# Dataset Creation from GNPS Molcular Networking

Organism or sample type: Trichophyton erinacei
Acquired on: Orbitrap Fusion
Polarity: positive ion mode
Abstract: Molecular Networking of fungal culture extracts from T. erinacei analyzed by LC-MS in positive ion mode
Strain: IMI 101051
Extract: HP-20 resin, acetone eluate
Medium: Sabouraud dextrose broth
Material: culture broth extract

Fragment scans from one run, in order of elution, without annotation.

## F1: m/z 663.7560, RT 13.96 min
Product m/z	456.6981	503.3771	514.3000	522.7610	558.2240	593.5981	603.9520	611.1140	619.8771	627.7661	633.3910	652.3810	654.1530	655.3320
INTENSITY	8	14	9	10	9	10	11	13	16	8	11	8	15	100

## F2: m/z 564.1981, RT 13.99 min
Product m/z	245.0591	284.0991	302.1140	320.1721	399.1200	417.1930	518.1891	519.2421	535.3491	536.1990	537.2811	545.2010	546.2090	547.1381
INTENSITY	14	13	45	12	39	19	100	29	14	73	19	20	60	29

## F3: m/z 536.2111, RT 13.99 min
Product m/z	235.1900	245.2521	311.2151	371.1811	389.0571	406.1650	417.0880	418.1641	422.2330	473.1830	490.3161	518.2021	519.0911	520.0981
INTENSITY	15	8	9	29	12	8	74	12	8	9	14	93	100	20

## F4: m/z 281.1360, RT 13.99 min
Product m/z	120.1231	166.0361	166.9300	181.1430	208.0370	235.1191	236.0141	244.9500	252.1161	263.0451	264.1190
INTENSITY	11	13	1	1	1	100	15	1	3	21	5

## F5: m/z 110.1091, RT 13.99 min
Product m/z	66.9691	67.9730	80.0010	82.0791	92.0901	92.9860
INTENSITY	3	2	2	100	18	2

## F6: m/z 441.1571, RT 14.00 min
Product m/z	375.1940	395.1320	396.1490	412.1790	413.1560	414.1071	415.0161	423.1051	424.1290
INTENSITY	1	8	3	2	57	11	1	100	25

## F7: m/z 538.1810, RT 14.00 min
Product m/z	375.0701	422.3101	423.1211	424.1790	473.1691	490.1521	491.1710	493.2421	509.1911	510.2220	511.2321	519.1561	520.1990	521.1730
INTENSITY	19	8	100	21	5	36	12	5	10	7	6	19	22	17

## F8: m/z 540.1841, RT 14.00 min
Product m/z	397.1450	408.1821	423.0540	424.1941	425.1091	426.1761	491.1360	493.2261	495.2161	503.0751	511.2171	512.2581	521.1600	522.1091
INTENSITY	13	16	29	96	14	15	64	28	18	23	39	14	100	30

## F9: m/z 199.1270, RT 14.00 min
Product m/z	125.0360	127.9980	129.0440	131.0481	143.0131	153.1010	154.1741	157.0931	169.1001	171.0791	172.1391	181.1071	181.9981	183.9961
INTENSITY	2	2	3	13	9	14	3	7	8	29	6	100	17	7

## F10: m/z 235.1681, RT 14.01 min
Product m/z	134.0441	138.1671	151.1210	179.1371	180.0860	190.1491	191.0710	193.1051	194.0961	206.1251	207.1571	208.1041	217.1420	218.0661
INTENSITY	4	5	13	18	9	38	5	27	10	7	100	18	21	11

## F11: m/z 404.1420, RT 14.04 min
Product m/z	199.2111	270.2241	289.1981	333.2930	334.1951	357.2250	358.1271	359.1611	360.0290	361.0710	375.1641	376.1241	385.0520	386.1731
INTENSITY	33	30	26	27	88	49	70	83	58	54	91	95	82	100

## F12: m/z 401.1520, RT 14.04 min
Product m/z	255.0151	324.0981	324.8921	329.2350	337.3320	345.0611	355.2301	356.2031	358.0181	372.2310	373.1341	373.9491	383.0820	384.0210
INTENSITY	15	15	15	17	18	23	40	45	29	21	100	27	50	29

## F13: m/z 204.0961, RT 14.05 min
Product m/z	109.0480	121.9380	134.0831	145.0200	148.0361	158.1221	159.0801	160.0981	161.0430	162.1140	176.1781	177.1311	186.0071	187.1940
INTENSITY	2	2	3	10	11	46	16	100	12	24	49	21	77	15

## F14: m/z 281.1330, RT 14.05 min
Product m/z	128.1330	138.1021	140.0861	168.0701	170.1141	194.1810	195.1291	222.2081	225.0961	225.9531	237.2141	251.1171	253.1300	254.0511
INTENSITY	3	7	5	16	3	100	12	3	40	5	6	4	16	3

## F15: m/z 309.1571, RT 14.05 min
Product m/z	156.0931	186.1781	194.1461	195.0801	237.1621	253.0750	261.0670	263.1311	280.1821	281.1241	282.0731	291.1021	291.9920	299.1041
INTENSITY	6	3	46	3	7	6	5	5	6	100	15	8	4	9

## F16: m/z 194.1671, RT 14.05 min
Product m/z	96.0830	108.0771	110.0620	124.0501	125.1311	126.1040	138.0391	139.0461	151.0691	152.0531	165.0790	166.1511	167.1061	176.0321
INTENSITY	3	2	4	100	7	9	93	6	3	14	2	28	4	2

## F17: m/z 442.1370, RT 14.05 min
Product m/z	261.0981	309.0820	310.0320	327.0961	328.0750	394.0911	395.0831	396.1530	397.1381	406.1570	414.1691	423.2411	424.0981	425.0970
INTENSITY	7	44	9	22	6	69	23	13	7	7	12	7	100	24

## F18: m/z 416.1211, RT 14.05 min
Product m/z	281.0500	295.9490	302.2050	314.0920	330.1641	351.0530	356.1070	361.0150	369.1660	372.1050	381.1030	387.1821	397.2090	398.2851
INTENSITY	38	22	44	26	18	33	28	20	27	20	18	65	100	26

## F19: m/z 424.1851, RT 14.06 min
Product m/z	261.1320	263.1081	291.0771	291.9931	294.0800	309.1010	376.2021	380.2080	394.0921	395.1351	396.1701	397.0551	406.1381	407.0311
INTENSITY	7	20	80	15	8	35	8	10	99	19	100	17	23	11

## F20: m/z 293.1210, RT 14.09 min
Product m/z	204.1511	219.1361	220.1951	221.1511	222.1360	231.1110	232.1731	247.1171	248.0801	249.1141	250.0500	251.0060	265.0990	275.1051
INTENSITY	11	8	7	32	7	7	6	100	15	81	13	5	38	24

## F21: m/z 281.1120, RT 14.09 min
Product m/z	130.0221	131.0831	209.1680	210.1820	221.1151	225.1771	235.1521	236.1010	237.1181	237.9901	251.1330	253.1081	254.0701	263.0670
INTENSITY	100	11	31	7	3	3	23	6	9	3	4	9	3	7

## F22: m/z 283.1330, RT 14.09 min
Product m/z	130.0881	131.0941	138.1161	170.0671	198.1270	210.0861	215.1121	236.0890	238.0600	254.0571	255.1001	264.0191	265.2000	266.1111
INTENSITY	100	93	72	26	80	63	45	29	30	36	51	21	54	23

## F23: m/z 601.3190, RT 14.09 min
Product m/z	318.1440	386.2751	431.2041	432.2231	454.3040	460.2701	488.2310	489.2401	499.2421	556.3231	573.3071	574.3050	583.3331	584.2361
INTENSITY	5	4	17	6	7	6	37	18	10	11	100	27	18	6

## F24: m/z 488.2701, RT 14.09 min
Product m/z	318.0740	341.1981	347.1811	375.2240	375.9510	386.2340	442.3541	443.2211	459.1901	460.2570	461.1510	470.2101	471.2500
INTENSITY	3	5	1	18	1	2	1	4	4	100	10	14	3

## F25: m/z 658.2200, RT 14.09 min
Product m/z	513.1481	583.2701	611.1560	612.2200	613.2031	614.2651	615.2841	622.2281	623.2131	629.2750	630.2900	639.2661	640.1860	641.2231
INTENSITY	18	17	17	17	21	22	17	18	19	22	36	100	97	25

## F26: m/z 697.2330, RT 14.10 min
Product m/z	566.1860	580.2361	584.3591	594.9150	623.3280	651.3990	652.2501	660.2631	661.2210	669.2920	670.1371	678.1791	679.3171	680.2340
INTENSITY	24	19	15	17	16	23	36	17	32	24	32	75	100	62

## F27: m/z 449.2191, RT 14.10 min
Product m/z	171.0321	273.1360	279.2231	280.2201	290.1431	318.0921	319.1220	336.1991	337.1731	346.0531	403.2850	404.2130	431.2010	432.1690
INTENSITY	18	6	97	10	4	100	16	18	4	4	12	6	16	10

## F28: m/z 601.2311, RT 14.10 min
Product m/z	431.2321	439.2321	488.2201	555.2021	556.1841	557.1630	565.2361	566.2471	572.1730	573.2720	574.2141	582.2421	583.2131	584.2061
INTENSITY	17	14	33	12	27	13	13	17	27	100	42	49	92	55

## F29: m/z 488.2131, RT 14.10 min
Product m/z	188.0781	290.1771	318.1551	341.1410	347.1211	375.1001	386.1890	442.2310	443.2211	459.2021	460.2631	461.2030	470.1911	471.1041
INTENSITY	6	3	7	3	3	12	2	2	3	2	100	13	11	3

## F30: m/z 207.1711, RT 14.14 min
Product m/z	94.0701	98.1120	108.1471	120.1520	139.1521	148.1221	150.0831	151.0691	152.0240	162.0530	165.0660	179.1431	189.1161	190.1241
INTENSITY	100	14	6	6	34	6	7	23	18	13	6	24	9	14
